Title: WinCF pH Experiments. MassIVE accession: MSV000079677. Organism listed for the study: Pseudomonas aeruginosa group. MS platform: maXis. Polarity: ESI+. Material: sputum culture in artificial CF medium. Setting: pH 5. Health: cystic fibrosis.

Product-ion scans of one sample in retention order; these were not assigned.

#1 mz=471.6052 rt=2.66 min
136.060:1000, 152.055:714, 330.059:335, 348.076:288, 103.130:184
390.672:180, 248.152:162, 112.049:157, 381.699:153, 136.090:151

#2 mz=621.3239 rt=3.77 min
621.323:1000, 399.220:587, 546.284:306, 386.705:298, 570.755:298
462.098:273, 120.084:269, 456.259:264, 147.074:260, 287.144:260

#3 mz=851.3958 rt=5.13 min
437.193:1000, 438.197:474, 807.992:281, 439.196:205, 76.023:195
454.495:191, 288.064:165, 520.624:151, 616.007:144, 805.223:128

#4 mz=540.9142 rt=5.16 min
379.033:1000, 381.032:899, 354.946:886, 352.948:830, 540.914:413
210.066:314, 152.999:198, 355.951:195, 380.037:186, 382.034:164

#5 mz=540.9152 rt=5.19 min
379.032:1000, 352.948:866, 381.032:843, 354.946:634, 540.914:447
210.068:354, 152.999:307, 538.917:256, 380.036:219, 353.951:190

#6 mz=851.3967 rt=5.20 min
437.192:1000, 438.196:271, 309.208:195, 665.090:130, 754.012:118
787.819:116, 679.231:113, 187.081:107, 546.059:107, 723.151:107

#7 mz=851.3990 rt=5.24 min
437.194:1000, 439.210:128, 538.643:118, 438.201:113, 410.190:112
437.156:110, 753.936:109, 580.375:105, 535.842:102, 545.906:102

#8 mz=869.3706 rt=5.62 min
437.193:1000, 438.194:413, 453.170:328, 454.170:239, 439.195:150
455.173:142, 398.132:103, 202.088:92, 252.132:92, 497.190:92

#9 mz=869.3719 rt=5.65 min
437.193:1000, 453.168:704, 438.195:333, 455.168:270, 454.171:187
472.736:134, 461.770:130, 363.039:128, 437.303:128, 184.072:124

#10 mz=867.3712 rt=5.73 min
453.166:1000, 437.194:415, 454.172:370, 439.191:255, 438.190:250
455.166:222, 309.134:167, 259.108:157, 606.561:155, 147.058:153

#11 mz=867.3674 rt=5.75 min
453.171:1000, 437.197:270, 454.172:268, 605.553:150, 181.160:144
205.091:142, 456.170:132, 283.016:130, 252.157:128, 461.130:122

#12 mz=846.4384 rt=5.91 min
415.212:1000, 437.196:865, 119.082:541, 416.213:358, 184.072:247
281.138:232, 438.195:143, 423.182:133, 540.296:124, 459.923:117

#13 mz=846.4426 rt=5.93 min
415.212:1000, 437.194:732, 119.084:585, 281.139:298, 120.086:296
135.080:251, 416.217:183, 432.236:142, 417.217:110, 808.019:107

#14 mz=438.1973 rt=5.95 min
438.200:1000, 303.119:379, 299.257:336, 117.008:320, 199.157:266
254.178:242, 297.143:242, 132.096:219, 385.163:219, 93.066:211

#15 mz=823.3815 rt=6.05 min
437.195:1000, 438.195:546, 409.183:197, 410.175:105, 618.294:103
415.214:84, 439.206:83, 538.094:83, 593.343:80, 361.165:78

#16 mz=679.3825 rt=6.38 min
437.193:1000, 438.192:479, 622.219:128, 439.189:127, 468.380:116
386.690:106, 262.904:97, 292.307:97, 492.380:97, 517.128:95

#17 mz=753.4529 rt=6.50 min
437.191:1000, 337.198:326, 339.247:262, 438.197:220, 335.219:185
337.232:144, 166.080:120, 551.129:113, 299.921:104, 530.906:104

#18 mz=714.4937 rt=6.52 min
282.278:1000, 283.282:593, 437.194:491, 95.081:199, 184.071:163
438.202:159, 301.137:155, 364.859:100, 267.273:99, 119.082:97

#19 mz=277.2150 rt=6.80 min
149.021:1000, 150.028:162, 239.938:120, 158.093:101, 95.079:99
123.034:98, 217.984:98, 201.038:89, 136.928:87, 147.068:86

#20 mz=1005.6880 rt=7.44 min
524.372:1000, 525.375:339, 526.288:140, 527.294:126, 526.378:87
482.330:66, 504.341:64, 504.302:61, 520.276:61, 184.070:60

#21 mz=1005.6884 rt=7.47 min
524.375:1000, 525.375:491, 184.072:240, 104.106:155, 546.354:151
504.303:124, 526.374:107, 726.504:98, 579.499:82, 482.327:81

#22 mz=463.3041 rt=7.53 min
463.303:1000, 294.317:844, 312.324:522, 448.320:193, 213.047:156
392.288:146, 337.161:142, 373.272:127, 284.174:125, 297.146:125

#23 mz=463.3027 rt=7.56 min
463.303:1000, 294.316:480, 155.009:115, 395.270:112, 156.073:88
98.997:85, 124.015:74, 312.328:74, 461.332:72, 271.144:70

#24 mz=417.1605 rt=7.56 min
271.177:1000, 223.056:931, 159.079:793, 86.095:664, 173.152:655
201.097:586, 231.210:586, 121.862:569, 225.056:569, 83.046:561

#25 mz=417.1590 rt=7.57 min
215.141:1000, 147.114:838, 184.069:729, 105.067:716, 293.140:534
136.074:507, 305.029:487, 228.999:453, 141.057:446, 86.097:439

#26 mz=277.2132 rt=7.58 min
149.023:1000, 121.029:172, 93.032:108, 171.977:98, 204.147:79
150.023:70, 167.031:70, 150.099:62, 152.873:61, 190.078:60

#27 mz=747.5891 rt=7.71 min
184.073:1000, 605.552:537, 603.533:294, 604.542:258, 606.551:247
124.995:128, 466.322:118, 607.553:117, 266.257:114, 90.980:108

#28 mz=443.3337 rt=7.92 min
443.334:1000, 249.221:125, 166.151:106, 232.124:103, 272.094:103
116.069:98, 129.082:95, 226.136:95, 296.304:93, 378.254:93

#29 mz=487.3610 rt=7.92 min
487.358:1000, 120.088:160, 113.109:145, 142.098:145, 104.103:143
249.196:143, 258.283:127, 389.353:127, 379.144:125, 472.364:119

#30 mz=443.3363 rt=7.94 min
443.335:1000, 185.072:137, 281.170:130, 260.181:122, 173.074:115
309.169:114, 260.203:112, 93.062:110, 153.104:108, 184.075:108

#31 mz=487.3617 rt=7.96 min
487.360:1000, 72.940:120, 133.023:117, 185.115:115, 234.118:110
74.016:106, 255.251:106, 174.051:105, 376.339:105, 301.870:101

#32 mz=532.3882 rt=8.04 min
532.390:1000, 487.320:600, 394.342:569, 232.084:561, 133.061:554
140.065:546, 335.269:531, 133.099:523, 294.135:523, 291.233:515

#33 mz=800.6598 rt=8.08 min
184.073:1000, 264.267:197, 602.586:100, 620.597:99, 185.073:75
265.275:70, 661.609:61, 283.285:52, 252.266:45, 603.605:43

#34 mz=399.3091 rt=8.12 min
399.307:1000, 296.292:127, 379.299:87, 277.194:82, 184.072:77
244.067:70, 279.289:68, 335.258:68, 151.109:65, 217.104:65

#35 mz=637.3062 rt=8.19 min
581.244:1000, 637.308:508, 582.246:450, 525.184:329, 184.074:236
393.088:225, 337.021:180, 295.112:166, 449.148:135, 469.136:132

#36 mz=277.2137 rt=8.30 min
149.022:1000, 149.046:221, 121.033:170, 187.076:124, 133.098:116
129.068:110, 150.025:102, 151.111:99, 136.088:97, 175.054:97

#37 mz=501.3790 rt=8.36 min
501.374:1000, 95.083:273, 423.480:182, 220.150:175, 420.495:162
140.044:155, 484.315:153, 203.926:150, 286.309:150, 300.190:148

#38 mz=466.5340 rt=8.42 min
466.535:1000, 140.072:250, 145.064:163, 402.368:163, 223.145:161
186.950:139, 295.316:139, 242.291:137, 309.180:137, 95.083:135

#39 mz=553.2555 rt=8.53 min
553.256:1000, 119.080:264, 165.164:240, 286.313:184, 268.135:160
89.058:153, 345.209:151, 104.064:149, 137.131:140, 155.135:138

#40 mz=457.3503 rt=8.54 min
457.349:1000, 174.147:177, 326.312:123, 156.138:117, 325.310:110
455.508:89, 98.094:88, 454.497:69, 175.156:67, 247.251:59

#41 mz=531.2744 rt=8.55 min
119.084:1000, 263.125:339, 133.062:234, 98.985:201, 256.207:178
111.113:159, 140.079:159, 255.076:156, 388.368:156, 496.362:156

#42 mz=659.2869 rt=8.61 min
659.289:1000, 184.070:235, 119.083:180, 583.250:167, 433.151:156
639.319:154, 522.430:118, 531.285:117, 582.241:109, 120.088:105

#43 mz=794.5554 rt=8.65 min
184.072:1000, 635.524:349, 495.403:347, 496.419:246, 617.514:200
535.432:173, 391.277:171, 277.219:169, 185.073:167, 637.427:167

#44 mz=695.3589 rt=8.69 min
637.306:1000, 581.244:877, 184.072:563, 659.289:532, 638.307:452
165.111:207, 639.315:181, 525.187:179, 405.308:174, 552.505:148

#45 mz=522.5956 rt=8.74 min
522.595:1000, 155.011:115, 301.141:115, 213.108:85, 343.217:85
348.370:78, 101.069:75, 282.277:74, 331.172:74, 440.200:72

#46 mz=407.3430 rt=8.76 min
407.340:1000, 184.071:626, 405.298:277, 264.269:271, 250.178:139
308.069:133, 124.998:116, 361.274:104, 119.084:90, 266.140:89

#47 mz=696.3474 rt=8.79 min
659.289:1000, 581.243:586, 637.307:369, 638.309:154, 582.247:145
525.179:120, 660.291:70, 184.071:67, 393.085:62, 639.310:44

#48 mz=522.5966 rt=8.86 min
522.598:1000, 270.278:179, 184.070:129, 480.514:120, 481.525:99
135.032:88, 349.343:88, 505.527:84, 97.098:81, 109.098:81

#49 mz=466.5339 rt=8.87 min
466.534:1000, 253.130:57, 254.285:55, 419.395:55, 140.153:53
464.534:52, 77.037:49, 135.120:49, 151.148:47, 423.774:47

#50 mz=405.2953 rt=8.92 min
184.076:1000, 110.095:736, 95.083:691, 211.182:609, 393.044:609
86.094:600, 195.091:600, 119.084:591, 211.119:591, 84.076:582

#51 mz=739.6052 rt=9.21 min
381.298:1000, 184.072:558, 382.300:429, 603.534:173, 379.275:111
378.303:95, 599.504:94, 283.287:91, 306.105:85, 377.304:85

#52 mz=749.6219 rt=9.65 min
184.073:1000, 605.548:186, 185.078:125, 606.556:82, 749.619:66
607.552:48, 227.204:40, 83.082:39, 605.630:39, 392.290:37

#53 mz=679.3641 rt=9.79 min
621.312:1000, 509.186:950, 565.248:676, 622.312:586, 335.177:504
271.205:419, 510.188:312, 279.114:307, 223.052:295, 643.291:228

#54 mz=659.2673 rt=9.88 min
509.187:1000, 271.207:659, 453.123:629, 223.053:561, 565.246:497
621.305:473, 279.115:316, 622.317:279, 213.164:241, 391.309:200

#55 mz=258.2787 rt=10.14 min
175.062:1000, 147.067:322, 188.069:322, 146.058:320, 117.041:167
132.041:151, 190.085:147, 138.106:140, 200.098:138, 144.089:136

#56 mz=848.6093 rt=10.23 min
184.073:1000, 506.491:883, 250.253:710, 507.494:516, 830.603:288
104.107:239, 251.256:223, 782.570:203, 255.233:200, 268.258:187

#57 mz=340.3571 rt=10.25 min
340.358:1000, 298.309:212, 184.073:166, 116.974:118, 150.140:111
88.074:108, 284.289:108, 91.052:105, 286.303:104, 205.123:95

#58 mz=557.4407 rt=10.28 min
557.436:1000, 509.543:240, 166.095:217, 554.566:196, 165.115:189
186.801:172, 555.564:168, 123.089:161, 259.214:156, 486.264:149

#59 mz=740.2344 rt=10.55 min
184.072:1000, 701.212:830, 699.209:756, 603.536:515, 700.214:448
186.078:256, 185.075:163, 311.305:133, 403.349:122, 146.981:105

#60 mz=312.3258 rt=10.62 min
312.323:1000, 189.112:271, 271.167:243, 295.097:194, 147.068:189
176.065:179, 98.981:166, 294.159:164, 149.097:159, 150.131:149
